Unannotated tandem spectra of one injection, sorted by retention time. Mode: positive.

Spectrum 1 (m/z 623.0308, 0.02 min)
mz 455.9821 intens 167
mz 477.9992 intens 219
mz 540.0060 intens 581
mz 558.0182 intens 151
mz 623.0313 intens 999

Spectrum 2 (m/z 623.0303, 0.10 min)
mz 475.9861 intens 269
mz 477.9934 intens 284
mz 540.0118 intens 868
mz 541.0074 intens 256
mz 558.0233 intens 275
mz 623.0259 intens 999

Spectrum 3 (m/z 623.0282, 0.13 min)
mz 540.0118 intens 745
mz 558.0249 intens 366
mz 623.0289 intens 999

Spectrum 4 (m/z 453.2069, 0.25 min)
mz 112.8987 intens 21
mz 120.0820 intens 16
mz 129.1034 intens 13
mz 173.1261 intens 29
mz 185.1033 intens 17
mz 254.1639 intens 14
mz 393.2168 intens 35
mz 453.2080 intens 999

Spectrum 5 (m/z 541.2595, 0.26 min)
mz 112.8984 intens 11
mz 136.0748 intens 5
mz 315.2038 intens 5
mz 481.2567 intens 27
mz 541.2589 intens 999

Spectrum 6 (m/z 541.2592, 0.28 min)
mz 112.8992 intens 6
mz 541.2587 intens 999

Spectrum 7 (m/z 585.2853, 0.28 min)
mz 112.8974 intens 9
mz 114.8960 intens 8
mz 185.9609 intens 7
mz 207.0496 intens 7
mz 525.2825 intens 7
mz 585.2847 intens 999

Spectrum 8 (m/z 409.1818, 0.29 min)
mz 226.0456 intens 21
mz 313.1520 intens 22
mz 409.1819 intens 999

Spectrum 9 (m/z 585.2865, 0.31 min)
mz 112.8966 intens 28
mz 114.8967 intens 22
mz 150.9772 intens 27
mz 176.0616 intens 16
mz 180.0056 intens 20
mz 185.9617 intens 34
mz 201.9296 intens 19
mz 229.9789 intens 24
mz 237.0459 intens 18
mz 289.9622 intens 16
mz 335.0247 intens 16
mz 525.2852 intens 23
mz 583.2540 intens 17
mz 585.2865 intens 999

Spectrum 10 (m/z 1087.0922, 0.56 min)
mz 166.0931 intens 105
mz 922.0071 intens 999
mz 923.0165 intens 237
mz 924.0145 intens 47
mz 924.0632 intens 40

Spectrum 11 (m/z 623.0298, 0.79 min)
mz 477.9889 intens 395
mz 540.0070 intens 972
mz 623.0329 intens 999

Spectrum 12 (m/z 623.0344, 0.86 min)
mz 455.9921 intens 300
mz 475.9914 intens 288
mz 540.0125 intens 687
mz 623.0288 intens 999

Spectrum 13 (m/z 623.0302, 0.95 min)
mz 246.9145 intens 294
mz 248.9919 intens 338
mz 393.9725 intens 301
mz 475.9985 intens 349
mz 477.9927 intens 414
mz 540.0079 intens 999
mz 541.0293 intens 289

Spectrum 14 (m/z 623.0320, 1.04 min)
mz 254.9432 intens 149
mz 255.9698 intens 107
mz 264.8804 intens 117
mz 289.9369 intens 103
mz 290.0120 intens 117
mz 303.0845 intens 103
mz 306.8470 intens 120
mz 332.0054 intens 125
mz 346.2872 intens 161
mz 371.9647 intens 120
mz 393.9637 intens 277
mz 398.1393 intens 100
mz 415.9738 intens 150
mz 472.8723 intens 114
mz 476.0019 intens 203
mz 477.9897 intens 163
mz 486.2537 intens 107
mz 540.0098 intens 978
mz 541.0106 intens 232
mz 558.0117 intens 385
mz 566.7271 intens 139
mz 623.0253 intens 999

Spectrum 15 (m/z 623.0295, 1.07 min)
mz 208.9672 intens 99
mz 238.1189 intens 90
mz 253.9207 intens 82
mz 272.1308 intens 109
mz 353.9523 intens 89
mz 390.0877 intens 104
mz 411.9674 intens 85
mz 413.8514 intens 90
mz 413.9799 intens 102
mz 421.9235 intens 141
mz 455.9982 intens 108
mz 467.2409 intens 134
mz 476.0714 intens 85
mz 477.9916 intens 186
mz 490.9766 intens 92
mz 496.0001 intens 102
mz 530.9819 intens 118
mz 540.0049 intens 715
mz 540.3070 intens 121
mz 541.0093 intens 238
mz 558.0076 intens 240
mz 623.0264 intens 999

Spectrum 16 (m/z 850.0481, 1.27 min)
mz 166.0472 intens 87
mz 507.0198 intens 89
mz 578.8629 intens 64
mz 634.1039 intens 59
mz 635.9142 intens 77
mz 640.7750 intens 98
mz 666.8934 intens 101
mz 704.8234 intens 62
mz 808.0005 intens 999
mz 809.0031 intens 216
mz 809.9909 intens 58
mz 824.7123 intens 57
mz 850.0389 intens 159

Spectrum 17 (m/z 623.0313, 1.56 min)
mz 204.9701 intens 154
mz 227.0897 intens 118
mz 291.9149 intens 128
mz 302.0493 intens 115
mz 306.8635 intens 128
mz 308.9315 intens 129
mz 312.0108 intens 120
mz 331.0210 intens 145
mz 353.9534 intens 164
mz 393.9727 intens 186
mz 408.4796 intens 140
mz 410.9943 intens 115
mz 415.9666 intens 125
mz 455.9720 intens 224
mz 474.8831 intens 118
mz 477.9862 intens 328
mz 506.8720 intens 186
mz 537.1727 intens 128
mz 540.0031 intens 999
mz 558.0064 intens 226
mz 559.0237 intens 166
mz 623.0344 intens 824

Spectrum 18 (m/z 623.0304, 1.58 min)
mz 112.0140 intens 88
mz 190.8985 intens 81
mz 212.1309 intens 85
mz 213.0887 intens 81
mz 301.1145 intens 115
mz 334.9470 intens 108
mz 366.2549 intens 126
mz 375.4253 intens 141
mz 393.9757 intens 153
mz 415.9692 intens 97
mz 428.8073 intens 87
mz 450.7979 intens 95
mz 455.9789 intens 239
mz 456.0426 intens 129
mz 475.9950 intens 165
mz 477.9941 intens 381
mz 506.9465 intens 83
mz 540.0020 intens 547
mz 558.0076 intens 121
mz 571.3060 intens 134
mz 620.3057 intens 106
mz 623.0285 intens 999

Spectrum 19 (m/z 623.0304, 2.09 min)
mz 189.0823 intens 163
mz 232.9447 intens 152
mz 246.9975 intens 238
mz 289.1396 intens 194
mz 317.0992 intens 171
mz 322.9228 intens 148
mz 331.9547 intens 171
mz 373.9678 intens 213
mz 393.9647 intens 207
mz 413.9748 intens 250
mz 415.8313 intens 159
mz 442.0256 intens 165
mz 457.9857 intens 234
mz 458.9811 intens 148
mz 475.9897 intens 424
mz 477.9831 intens 400
mz 478.9675 intens 156
mz 538.0104 intens 188
mz 540.0083 intens 999
mz 541.0118 intens 281
mz 558.0272 intens 699
mz 623.0317 intens 861

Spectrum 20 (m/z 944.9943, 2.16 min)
mz 185.0411 intens 453
mz 317.2246 intens 280
mz 580.7303 intens 200
mz 593.8494 intens 247
mz 665.7409 intens 218
mz 674.6839 intens 179
mz 743.8397 intens 295
mz 815.9507 intens 203
mz 944.9999 intens 999

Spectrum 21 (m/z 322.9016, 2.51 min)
mz 110.0734 intens 999
mz 113.0723 intens 135
mz 119.0517 intens 99
mz 129.1054 intens 87
mz 130.1122 intens 83
mz 136.0791 intens 432
mz 143.1156 intens 74
mz 152.0819 intens 95
mz 156.0769 intens 86
mz 159.0776 intens 75
mz 175.1106 intens 76
mz 177.1263 intens 82
mz 197.1024 intens 76
mz 202.0979 intens 74
mz 208.0904 intens 76
mz 214.9670 intens 79
mz 238.1697 intens 111
mz 239.1123 intens 123
mz 247.1267 intens 153
mz 267.1016 intens 115
mz 312.6594 intens 95
mz 314.1406 intens 79

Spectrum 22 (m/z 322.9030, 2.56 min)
mz 110.0742 intens 999
mz 111.0764 intens 101
mz 119.0534 intens 49
mz 124.0576 intens 49
mz 129.1037 intens 83
mz 136.0776 intens 317
mz 150.0701 intens 48
mz 176.1192 intens 103
mz 180.0812 intens 66
mz 181.1210 intens 53
mz 182.0874 intens 59
mz 194.0947 intens 66
mz 197.1045 intens 51
mz 207.0876 intens 93
mz 224.1158 intens 53
mz 225.0996 intens 109
mz 230.1039 intens 53
mz 231.1237 intens 217
mz 239.1187 intens 66
mz 249.0923 intens 54
mz 267.1081 intens 54
mz 314.1366 intens 81

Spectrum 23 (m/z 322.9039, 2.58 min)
mz 91.0605 intens 90
mz 110.0748 intens 999
mz 119.0503 intens 63
mz 123.0443 intens 51
mz 123.0567 intens 44
mz 136.0773 intens 230
mz 166.0647 intens 55
mz 176.0812 intens 54
mz 176.1204 intens 65
mz 197.1068 intens 118
mz 222.0874 intens 59
mz 223.1027 intens 52
mz 225.0966 intens 183
mz 226.1063 intens 50
mz 231.1221 intens 143
mz 239.1110 intens 95
mz 247.1310 intens 49
mz 249.0976 intens 95
mz 258.1010 intens 95
mz 260.0553 intens 45
mz 267.1326 intens 44
mz 289.1465 intens 68

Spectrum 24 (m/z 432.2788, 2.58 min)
mz 86.0997 intens 99
mz 110.0746 intens 999
mz 133.0915 intens 93
mz 136.0746 intens 164
mz 138.0711 intens 140
mz 176.1220 intens 124
mz 179.0950 intens 158
mz 182.0778 intens 139
mz 197.1113 intens 107
mz 212.9376 intens 100
mz 231.1297 intens 162
mz 235.1002 intens 95
mz 239.1136 intens 155
mz 254.1959 intens 99
mz 267.1060 intens 153
mz 275.1178 intens 99
mz 314.1325 intens 220
mz 321.1805 intens 98
mz 353.1370 intens 120
mz 360.1659 intens 99
mz 364.8394 intens 93
mz 399.6752 intens 95

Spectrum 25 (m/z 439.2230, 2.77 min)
mz 110.0740 intens 52
mz 129.1020 intens 31
mz 143.1187 intens 88
mz 162.1058 intens 37
mz 199.1315 intens 33
mz 201.1292 intens 34
mz 215.1377 intens 137
mz 223.0711 intens 29
mz 227.1011 intens 55
mz 235.1158 intens 49
mz 267.1065 intens 56
mz 331.1694 intens 33
mz 346.1046 intens 29
mz 352.1960 intens 35
mz 354.1713 intens 140
mz 354.6674 intens 50
mz 356.1381 intens 39
mz 396.1520 intens 29
mz 397.1644 intens 39
mz 410.2276 intens 38
mz 424.1469 intens 75
mz 437.2354 intens 999

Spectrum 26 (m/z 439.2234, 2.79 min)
mz 110.0746 intens 72
mz 129.1026 intens 33
mz 136.0782 intens 27
mz 143.1211 intens 54
mz 171.1137 intens 42
mz 215.1392 intens 159
mz 216.1450 intens 21
mz 221.1038 intens 21
mz 227.1040 intens 25
mz 235.1225 intens 21
mz 239.1118 intens 26
mz 249.1007 intens 29
mz 267.1115 intens 43
mz 354.1688 intens 113
mz 356.1420 intens 64
mz 357.1526 intens 27
mz 378.1420 intens 24
mz 396.1508 intens 43
mz 424.1393 intens 28
mz 437.2349 intens 999

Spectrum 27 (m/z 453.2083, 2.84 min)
mz 110.0725 intens 107
mz 120.0849 intens 126
mz 129.0681 intens 97
mz 129.1039 intens 191
mz 136.0789 intens 999
mz 141.0751 intens 97
mz 173.1287 intens 258
mz 177.1032 intens 285
mz 187.0706 intens 135
mz 198.0807 intens 131
mz 201.1202 intens 152
mz 205.0990 intens 166
mz 240.1391 intens 131
mz 253.1204 intens 274
mz 255.1294 intens 97
mz 272.1769 intens 114
mz 307.2015 intens 127
mz 341.2366 intens 101
mz 343.2077 intens 231
mz 372.2005 intens 93
mz 438.9013 intens 116
mz 453.2095 intens 812

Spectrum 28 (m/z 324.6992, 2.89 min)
mz 96.0474 intens 136
mz 110.0735 intens 999
mz 112.0906 intens 174
mz 119.0486 intens 86
mz 120.0651 intens 85
mz 120.0839 intens 174
mz 129.1050 intens 232
mz 136.0818 intens 172
mz 162.0617 intens 86
mz 176.1218 intens 180
mz 177.1217 intens 107
mz 197.1026 intens 96
mz 215.1227 intens 92
mz 221.1088 intens 84
mz 225.0927 intens 182
mz 225.1712 intens 122
mz 231.1230 intens 139
mz 232.1431 intens 200
mz 251.1611 intens 244
mz 267.1144 intens 100
mz 270.1999 intens 87
mz 299.1499 intens 213

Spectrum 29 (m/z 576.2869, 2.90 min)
mz 110.0769 intens 100
mz 173.0973 intens 96
mz 200.1427 intens 104
mz 209.0923 intens 124
mz 258.1411 intens 114
mz 276.1364 intens 105
mz 315.1102 intens 95
mz 321.1753 intens 137
mz 348.1651 intens 363
mz 349.1669 intens 181
mz 390.1685 intens 119
mz 417.2275 intens 189
mz 431.1890 intens 111
mz 442.2236 intens 210
mz 453.2039 intens 96
mz 458.2501 intens 98
mz 462.2265 intens 113
mz 470.7544 intens 104
mz 490.5782 intens 97
mz 543.6334 intens 107
mz 561.2620 intens 107
mz 576.2880 intens 999

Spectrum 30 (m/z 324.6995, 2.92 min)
mz 85.0887 intens 91
mz 86.0992 intens 124
mz 93.0467 intens 102
mz 110.0755 intens 999
mz 112.0900 intens 209
mz 120.0859 intens 371
mz 129.1048 intens 153
mz 136.0771 intens 242
mz 156.0802 intens 93
mz 166.0642 intens 127
mz 176.0822 intens 143
mz 179.0984 intens 93
mz 186.1252 intens 114
mz 197.1086 intens 114
mz 202.1122 intens 93
mz 221.1402 intens 97
mz 225.1004 intens 157
mz 231.1202 intens 189
mz 242.1937 intens 96
mz 275.1229 intens 94
mz 286.1515 intens 106
mz 323.1562 intens 110

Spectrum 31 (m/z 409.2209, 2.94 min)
mz 102.0566 intens 380
mz 120.0823 intens 409
mz 132.0894 intens 140
mz 136.0769 intens 247
mz 140.0198 intens 123
mz 143.1196 intens 215
mz 145.0994 intens 306
mz 153.0662 intens 142
mz 159.0926 intens 143
mz 170.0623 intens 211
mz 173.1286 intens 153
mz 201.1241 intens 999
mz 216.1078 intens 170
mz 218.1057 intens 166
mz 251.1131 intens 160
mz 258.1455 intens 139
mz 269.1234 intens 181
mz 276.1544 intens 122
mz 285.0878 intens 148
mz 286.1472 intens 181
mz 293.1749 intens 131
mz 335.1289 intens 128

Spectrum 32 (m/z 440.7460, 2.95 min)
mz 111.0780 intens 109
mz 120.0836 intens 130
mz 126.0611 intens 112
mz 129.1047 intens 283
mz 131.0507 intens 105
mz 136.0771 intens 337
mz 143.0854 intens 106
mz 185.0958 intens 125
mz 187.1069 intens 117
mz 187.1404 intens 177
mz 197.1364 intens 162
mz 213.0922 intens 140
mz 217.1257 intens 128
mz 229.1579 intens 142
mz 251.1469 intens 250
mz 316.1603 intens 137
mz 392.2047 intens 118
mz 395.1799 intens 101
mz 415.2304 intens 101
mz 437.2404 intens 293
mz 438.2368 intens 999
mz 439.2410 intens 325

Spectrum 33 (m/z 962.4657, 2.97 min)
mz 203.1082 intens 48
mz 330.1752 intens 42
mz 456.2708 intens 35
mz 522.8011 intens 37
mz 593.8168 intens 42
mz 614.3375 intens 37
mz 632.3397 intens 43
mz 690.0746 intens 50
mz 703.3109 intens 35
mz 742.3613 intens 57
mz 831.8491 intens 47
mz 849.7227 intens 37
mz 860.4506 intens 45
mz 860.9159 intens 57
mz 861.9193 intens 38
mz 863.2668 intens 39
mz 885.5010 intens 49
mz 891.4680 intens 40
mz 955.1079 intens 44
mz 959.9910 intens 81
mz 960.4119 intens 55
mz 962.4661 intens 999

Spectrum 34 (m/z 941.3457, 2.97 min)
mz 227.1197 intens 102
mz 229.0957 intens 100
mz 274.0890 intens 93
mz 277.1165 intens 95
mz 424.1912 intens 98
mz 476.9880 intens 98
mz 525.1669 intens 120
mz 589.8164 intens 91
mz 631.1929 intens 107
mz 648.2130 intens 201
mz 665.0979 intens 97
mz 667.3943 intens 101
mz 677.2460 intens 93
mz 737.8864 intens 97
mz 744.3283 intens 87
mz 752.3967 intens 86
mz 759.2565 intens 131
mz 776.2726 intens 199
mz 885.4968 intens 168
mz 924.3376 intens 147
mz 938.3647 intens 145
mz 941.3456 intens 999

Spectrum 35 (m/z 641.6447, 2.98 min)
mz 136.0784 intens 139
mz 186.0884 intens 172
mz 187.1465 intens 110
mz 203.1021 intens 999
mz 204.1075 intens 159
mz 229.1229 intens 143
mz 412.2121 intens 94
mz 414.2280 intens 158
mz 415.2155 intens 91
mz 432.5209 intens 90
mz 445.2341 intens 102
mz 478.2242 intens 92
mz 501.9060 intens 89
mz 502.2327 intens 89
mz 522.2646 intens 109
mz 531.2623 intens 100
mz 531.9161 intens 132
mz 560.9845 intens 108
mz 568.2796 intens 124
mz 636.3411 intens 110
mz 639.3384 intens 148
mz 641.6456 intens 88

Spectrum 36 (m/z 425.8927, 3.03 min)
mz 110.0741 intens 359
mz 120.0848 intens 287
mz 129.1046 intens 468
mz 137.0791 intens 150
mz 156.0751 intens 171
mz 197.1300 intens 310
mz 199.1131 intens 172
mz 215.1395 intens 999
mz 221.1024 intens 267
mz 231.1479 intens 141
mz 270.1974 intens 164
mz 298.1832 intens 199
mz 318.1215 intens 170
mz 352.1940 intens 257
mz 356.1413 intens 314
mz 365.6923 intens 143
mz 378.1417 intens 168
mz 381.2245 intens 388
mz 382.2209 intens 156
mz 396.1507 intens 267
mz 399.2304 intens 647
mz 424.1553 intens 227

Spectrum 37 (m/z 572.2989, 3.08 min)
mz 129.1043 intens 503
mz 183.1523 intens 233
mz 185.0925 intens 247
mz 203.1023 intens 625
mz 231.0998 intens 999
mz 313.1871 intens 592
mz 337.6879 intens 224
mz 338.1883 intens 256
mz 416.1914 intens 336
mz 442.2283 intens 749
mz 442.2721 intens 223
mz 450.7272 intens 364
mz 456.2041 intens 440
mz 464.7280 intens 806
mz 465.2263 intens 493
mz 507.2635 intens 547
mz 507.7645 intens 338
mz 512.7551 intens 224
mz 521.2692 intens 404
mz 543.2842 intens 317
mz 569.3163 intens 947
mz 570.3104 intens 234

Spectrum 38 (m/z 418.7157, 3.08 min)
mz 86.0996 intens 117
mz 129.1034 intens 156
mz 185.0569 intens 140
mz 185.0950 intens 125
mz 187.0882 intens 140
mz 187.1450 intens 999
mz 188.1453 intens 123
mz 201.1222 intens 141
mz 209.0973 intens 123
mz 215.1513 intens 203
mz 221.1089 intens 127
mz 225.1026 intens 134
mz 229.1218 intens 229
mz 244.1310 intens 132
mz 257.2023 intens 115
mz 306.1568 intens 107
mz 312.1790 intens 140
mz 354.1724 intens 165
mz 359.2038 intens 105
mz 372.1921 intens 120
mz 385.2216 intens 165
mz 410.2213 intens 122

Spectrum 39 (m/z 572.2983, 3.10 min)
mz 129.1047 intens 355
mz 183.1506 intens 206
mz 203.1031 intens 723
mz 216.1343 intens 239
mz 231.0966 intens 635
mz 313.1851 intens 487
mz 337.6880 intens 183
mz 359.1568 intens 223
mz 416.1929 intens 218
mz 442.2247 intens 554
mz 443.2337 intens 229
mz 456.2137 intens 260
mz 456.7107 intens 260
mz 464.7188 intens 460
mz 465.2329 intens 359
mz 490.2876 intens 361
mz 507.2642 intens 398
mz 507.7697 intens 245
mz 525.2593 intens 219
mz 543.2717 intens 237
mz 569.3109 intens 999
mz 570.3188 intens 753

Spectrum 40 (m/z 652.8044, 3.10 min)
mz 129.1041 intens 154
mz 201.1202 intens 80
mz 219.1341 intens 81
mz 226.1211 intens 106
mz 244.1288 intens 81
mz 322.1584 intens 78
mz 324.1293 intens 94
mz 346.1781 intens 87
mz 355.1612 intens 150
mz 389.2448 intens 93
mz 418.2371 intens 76
mz 435.1876 intens 78
mz 438.2188 intens 82
mz 531.2780 intens 105
mz 620.6755 intens 80
mz 644.8067 intens 79
mz 649.3262 intens 120
mz 649.3673 intens 95
mz 650.3863 intens 127
mz 650.8365 intens 94
mz 651.2769 intens 224
mz 652.8040 intens 999

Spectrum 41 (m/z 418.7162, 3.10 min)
mz 84.0827 intens 143
mz 110.0753 intens 152
mz 120.0843 intens 200
mz 129.1019 intens 169
mz 136.0786 intens 215
mz 140.0763 intens 150
mz 142.1226 intens 143
mz 157.1348 intens 147
mz 159.0769 intens 115
mz 172.0884 intens 111
mz 173.1281 intens 126
mz 187.1446 intens 999
mz 201.1248 intens 176
mz 245.1684 intens 111
mz 251.1186 intens 138
mz 259.1123 intens 153
mz 269.1233 intens 117
mz 282.1601 intens 130
mz 303.0919 intens 147
mz 319.6915 intens 122
mz 345.1281 intens 156
mz 346.1526 intens 125

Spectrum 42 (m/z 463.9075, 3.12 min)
mz 110.0748 intens 841
mz 129.1040 intens 213
mz 136.0767 intens 207
mz 201.1241 intens 146
mz 215.1388 intens 999
mz 216.0973 intens 311
mz 216.1429 intens 259
mz 227.1017 intens 246
mz 235.1173 intens 147
mz 244.0959 intens 192
mz 257.1390 intens 148
mz 267.1093 intens 154
mz 341.2657 intens 195
mz 350.1473 intens 159
mz 354.1689 intens 342
mz 354.6732 intens 169
mz 378.1422 intens 211
mz 396.1492 intens 245
mz 424.1432 intens 207
mz 424.1726 intens 168
mz 454.2417 intens 304
mz 461.7486 intens 175

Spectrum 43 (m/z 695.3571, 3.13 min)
mz 133.0853 intens 135
mz 136.0786 intens 94
mz 177.1365 intens 95
mz 203.0594 intens 106
mz 296.1290 intens 89
mz 343.1560 intens 89
mz 428.1725 intens 91
mz 457.5426 intens 126
mz 492.1150 intens 99
mz 565.3069 intens 95
mz 568.2849 intens 104
mz 588.8096 intens 97
mz 590.0507 intens 94
mz 593.2487 intens 93
mz 595.7030 intens 113
mz 609.7595 intens 107
mz 676.3340 intens 92
mz 692.3496 intens 174
mz 693.0580 intens 171
mz 693.3266 intens 162
mz 693.4110 intens 105
mz 695.3627 intens 999

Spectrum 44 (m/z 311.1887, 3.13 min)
mz 83.0585 intens 94
mz 86.0994 intens 235
mz 110.0726 intens 999
mz 111.0731 intens 85
mz 117.1012 intens 77
mz 129.1037 intens 80
mz 137.0804 intens 79
mz 163.1127 intens 108
mz 166.0578 intens 163
mz 167.0655 intens 141
mz 171.0852 intens 85
mz 181.1136 intens 121
mz 184.1095 intens 92
mz 207.1286 intens 411
mz 209.1022 intens 278
mz 219.1158 intens 85
mz 225.0960 intens 104
mz 227.0779 intens 92
mz 235.1170 intens 848
mz 287.1547 intens 92
mz 304.1752 intens 126
mz 306.1496 intens 114

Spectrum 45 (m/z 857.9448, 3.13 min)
mz 231.0992 intens 58
mz 467.2218 intens 60
mz 543.2267 intens 51
mz 546.4299 intens 51
mz 575.1354 intens 59
mz 575.2652 intens 91
mz 595.3678 intens 60
mz 630.8175 intens 70
mz 666.2134 intens 56
mz 674.3625 intens 61
mz 741.6545 intens 62
mz 743.3322 intens 57
mz 791.3603 intens 67
mz 806.9322 intens 51
mz 816.8770 intens 68
mz 818.4451 intens 65
mz 827.4090 intens 55
mz 828.8373 intens 56
mz 850.2128 intens 57
mz 854.9299 intens 73
mz 856.3523 intens 72
mz 857.9421 intens 999

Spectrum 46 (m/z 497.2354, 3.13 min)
mz 110.0729 intens 168
mz 120.0875 intens 70
mz 136.0789 intens 430
mz 173.1265 intens 88
mz 201.1181 intens 95
mz 202.0798 intens 322
mz 203.0815 intens 94
mz 226.1140 intens 61
mz 229.1129 intens 70
mz 268.1466 intens 60
mz 277.1187 intens 55
mz 295.1628 intens 118
mz 296.1636 intens 89
mz 320.1166 intens 83
mz 365.1443 intens 115
mz 433.2101 intens 58
mz 433.7346 intens 72
mz 434.2315 intens 99
mz 438.7362 intens 68
mz 453.1993 intens 103
mz 460.2401 intens 62
mz 497.2356 intens 999

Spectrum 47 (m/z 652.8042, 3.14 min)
mz 129.1025 intens 108
mz 129.1290 intens 35
mz 147.1130 intens 56
mz 159.0794 intens 38
mz 190.0807 intens 35
mz 226.1245 intens 60
mz 244.1269 intens 57
mz 245.1359 intens 38
mz 276.1537 intens 43
mz 355.1606 intens 90
mz 373.1675 intens 46
mz 462.8141 intens 35
mz 531.7753 intens 74
mz 552.1840 intens 36
mz 572.5860 intens 43
mz 597.2761 intens 37
mz 631.3183 intens 39
mz 635.3720 intens 39
mz 649.8306 intens 37
mz 650.3391 intens 43
mz 651.2776 intens 80
mz 652.8018 intens 999

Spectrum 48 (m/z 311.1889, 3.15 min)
mz 84.0836 intens 240
mz 86.0999 intens 205
mz 110.0739 intens 840
mz 120.0825 intens 182
mz 136.0800 intens 137
mz 147.1207 intens 109
mz 157.1317 intens 121
mz 158.1391 intens 110
mz 162.1051 intens 272
mz 166.0632 intens 477
mz 167.0520 intens 105
mz 181.1082 intens 365
mz 191.1254 intens 113
mz 207.1233 intens 333
mz 209.1021 intens 342
mz 219.0897 intens 121
mz 228.1405 intens 216
mz 235.1182 intens 999
mz 239.0699 intens 109
mz 245.1246 intens 140
mz 304.1756 intens 217
mz 306.1534 intens 136

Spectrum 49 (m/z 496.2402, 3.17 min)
mz 115.0529 intens 136
mz 119.0514 intens 154
mz 120.0825 intens 192
mz 129.1053 intens 176
mz 136.0776 intens 999
mz 157.0598 intens 170
mz 167.0474 intens 167
mz 174.0908 intens 222
mz 185.0595 intens 173
mz 188.0762 intens 116
mz 201.1268 intens 133
mz 202.0826 intens 269
mz 215.1426 intens 119
mz 250.1143 intens 119
mz 268.1402 intens 173
mz 270.1909 intens 170
mz 295.1626 intens 212
mz 296.1615 intens 172
mz 320.1201 intens 203
mz 399.2434 intens 107
mz 407.7229 intens 104
mz 453.1939 intens 150

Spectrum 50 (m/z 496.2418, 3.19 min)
mz 115.0518 intens 104
mz 129.0755 intens 131
mz 136.0769 intens 999
mz 137.0794 intens 146
mz 155.0827 intens 133
mz 157.0640 intens 212
mz 163.0494 intens 160
mz 167.0443 intens 113
mz 170.0569 intens 102
mz 173.1280 intens 133
mz 185.0568 intens 247
mz 187.0913 intens 107
mz 187.1071 intens 119
mz 188.0744 intens 117
mz 202.0814 intens 503
mz 225.1767 intens 104
mz 231.1710 intens 104
mz 259.1418 intens 114
mz 265.1163 intens 160
mz 283.1594 intens 128
mz 339.1392 intens 110
mz 438.7481 intens 126

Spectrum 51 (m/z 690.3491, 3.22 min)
mz 84.0843 intens 172
mz 157.0908 intens 123
mz 173.1262 intens 152
mz 185.0926 intens 238
mz 185.1293 intens 193
mz 211.1482 intens 166
mz 215.1402 intens 151
mz 227.1161 intens 131
mz 230.1559 intens 133
mz 233.0960 intens 141
mz 251.1131 intens 346
mz 256.1670 intens 142
mz 257.1684 intens 133
mz 320.1487 intens 124
mz 345.0950 intens 144
mz 383.2208 intens 141
mz 435.1899 intens 999
mz 436.1940 intens 130
mz 506.2288 intens 355
mz 558.2275 intens 130
mz 672.3280 intens 145
mz 690.3458 intens 241

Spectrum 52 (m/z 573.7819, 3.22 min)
mz 120.0819 intens 422
mz 136.0795 intens 196
mz 166.0904 intens 310
mz 177.1123 intens 268
mz 183.1482 intens 172
mz 185.1684 intens 238
mz 213.1626 intens 213
mz 229.1537 intens 999
mz 230.1642 intens 181
mz 243.1305 intens 170
mz 245.0778 intens 321
mz 251.1050 intens 184
mz 276.1382 intens 584
mz 277.1157 intens 229
mz 294.1408 intens 209
mz 436.7168 intens 203
mz 442.2873 intens 214
mz 513.3190 intens 195
mz 529.2527 intens 214
mz 564.7823 intens 279
mz 571.3052 intens 194
mz 573.7783 intens 300

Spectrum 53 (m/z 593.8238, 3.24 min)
mz 118.0880 intens 281
mz 129.1033 intens 250
mz 183.1144 intens 286
mz 229.1195 intens 777
mz 230.1150 intens 274
mz 247.1250 intens 312
mz 258.1064 intens 170
mz 370.2471 intens 248
mz 384.2253 intens 208
mz 406.7361 intens 281
mz 407.2369 intens 163
mz 415.2364 intens 182
mz 470.7608 intens 178
mz 471.2608 intens 185
mz 483.3220 intens 233
mz 526.7728 intens 389
mz 535.2827 intens 490
mz 535.7891 intens 288
mz 540.3553 intens 183
mz 585.3090 intens 164
mz 585.8109 intens 269
mz 593.8250 intens 999

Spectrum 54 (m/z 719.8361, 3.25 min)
mz 224.1035 intens 95
mz 415.2595 intens 186
mz 421.1700 intens 89
mz 424.2143 intens 113
mz 436.2110 intens 107
mz 473.2330 intens 108
mz 503.7111 intens 106
mz 564.0665 intens 93
mz 582.2543 intens 128
mz 583.2535 intens 96
mz 595.7352 intens 85
mz 596.2482 intens 254
mz 605.2568 intens 102
mz 605.3006 intens 102
mz 638.2897 intens 155
mz 647.2905 intens 113
mz 652.2880 intens 149
mz 652.7949 intens 242
mz 669.8849 intens 97
mz 717.3560 intens 96
mz 718.3221 intens 144
mz 719.8362 intens 999

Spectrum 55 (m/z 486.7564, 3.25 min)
mz 116.0734 intens 235
mz 120.0822 intens 184
mz 129.1084 intens 402
mz 146.0616 intens 279
mz 159.0951 intens 289
mz 166.0899 intens 256
mz 170.0599 intens 150
mz 188.0692 intens 999
mz 201.1245 intens 204
mz 203.1102 intens 203
mz 215.1378 intens 179
mz 229.1224 intens 325
mz 230.1146 intens 307
mz 235.1215 intens 188
mz 243.1064 intens 154
mz 245.0731 intens 203
mz 355.1764 intens 218
mz 430.2275 intens 153
mz 458.2432 intens 168
mz 458.9095 intens 175
mz 467.9140 intens 344
mz 473.2472 intens 280

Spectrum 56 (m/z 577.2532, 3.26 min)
mz 102.0571 intens 186
mz 120.0840 intens 151
mz 166.0881 intens 726
mz 185.1662 intens 999
mz 203.1022 intens 106
mz 213.1599 intens 573
mz 217.0793 intens 106
mz 231.1146 intens 185
mz 276.1367 intens 304
mz 277.1148 intens 441
mz 278.1288 intens 111
mz 294.1415 intens 130
mz 299.0949 intens 179
mz 345.1049 intens 107
mz 345.1390 intens 130
mz 406.1568 intens 149
mz 415.2337 intens 107
mz 430.6872 intens 149
mz 432.1313 intens 269
mz 501.1609 intens 119
mz 519.1697 intens 125
mz 529.2580 intens 121

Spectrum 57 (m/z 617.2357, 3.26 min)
mz 149.0611 intens 174
mz 166.0882 intens 605
mz 185.1645 intens 999
mz 187.1101 intens 189
mz 213.1612 intens 564
mz 215.1393 intens 236
mz 231.1096 intens 178
mz 277.1237 intens 186
mz 294.1451 intens 218
mz 399.1888 intens 179
mz 421.6780 intens 180
mz 422.1851 intens 228
mz 430.1935 intens 311
mz 432.1393 intens 185
mz 481.2802 intens 241
mz 485.7155 intens 344
mz 486.1991 intens 195
mz 499.2878 intens 213
mz 556.1919 intens 246
mz 559.7346 intens 223
mz 568.2485 intens 332
mz 614.3475 intens 175

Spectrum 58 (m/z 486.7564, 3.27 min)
mz 101.0738 intens 187
mz 102.0602 intens 167
mz 110.0732 intens 167
mz 120.0833 intens 418
mz 136.0793 intens 173
mz 159.0923 intens 420
mz 170.0610 intens 136
mz 181.0623 intens 170
mz 188.0705 intens 999
mz 189.0760 intens 181
mz 201.1213 intens 251
mz 205.1013 intens 216
mz 243.1408 intens 167
mz 268.1053 intens 135
mz 381.8853 intens 216
mz 458.2451 intens 345
mz 461.9063 intens 131
mz 467.8995 intens 132
mz 468.2490 intens 173
mz 473.2584 intens 175
mz 473.5797 intens 146
mz 484.2683 intens 231

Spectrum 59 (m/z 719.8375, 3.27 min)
mz 232.1741 intens 112
mz 415.2501 intens 155
mz 472.2702 intens 100
mz 473.2268 intens 122
mz 493.2244 intens 113
mz 509.2294 intens 124
mz 512.7103 intens 122
mz 595.7570 intens 139
mz 596.2498 intens 103
mz 596.2747 intens 127
mz 604.7664 intens 190
mz 636.2910 intens 136
mz 638.2995 intens 136
mz 638.7918 intens 140
mz 643.2858 intens 105
mz 652.3016 intens 160
mz 652.7987 intens 182
mz 661.2901 intens 394
mz 661.7932 intens 199
mz 716.8296 intens 148
mz 717.8672 intens 209
mz 719.8380 intens 999

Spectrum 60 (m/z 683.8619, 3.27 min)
mz 199.1830 intens 46
mz 227.0992 intens 44
mz 229.1567 intens 44
mz 250.1059 intens 46
mz 286.1737 intens 48
mz 375.2006 intens 44
mz 464.2123 intens 50
mz 483.2233 intens 44
mz 618.3141 intens 79
mz 636.2289 intens 51
mz 648.3364 intens 105
mz 648.7053 intens 47
mz 649.3463 intens 54
mz 654.5792 intens 44
mz 665.3740 intens 44
mz 674.3668 intens 110
mz 674.8710 intens 57
mz 675.3740 intens 44
mz 676.3376 intens 47
mz 681.8447 intens 73
mz 682.3050 intens 47
mz 683.8619 intens 999

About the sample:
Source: Homo sapiens
Instrument: maXis
Study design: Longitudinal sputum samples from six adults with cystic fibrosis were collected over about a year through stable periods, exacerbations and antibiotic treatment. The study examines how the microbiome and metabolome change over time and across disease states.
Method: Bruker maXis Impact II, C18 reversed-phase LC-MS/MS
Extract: ethyl acetate and methanol
Clinical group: cystic fibrosis
Material: sputum
Data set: Longitudinal CF Sputum Samples
MassIVE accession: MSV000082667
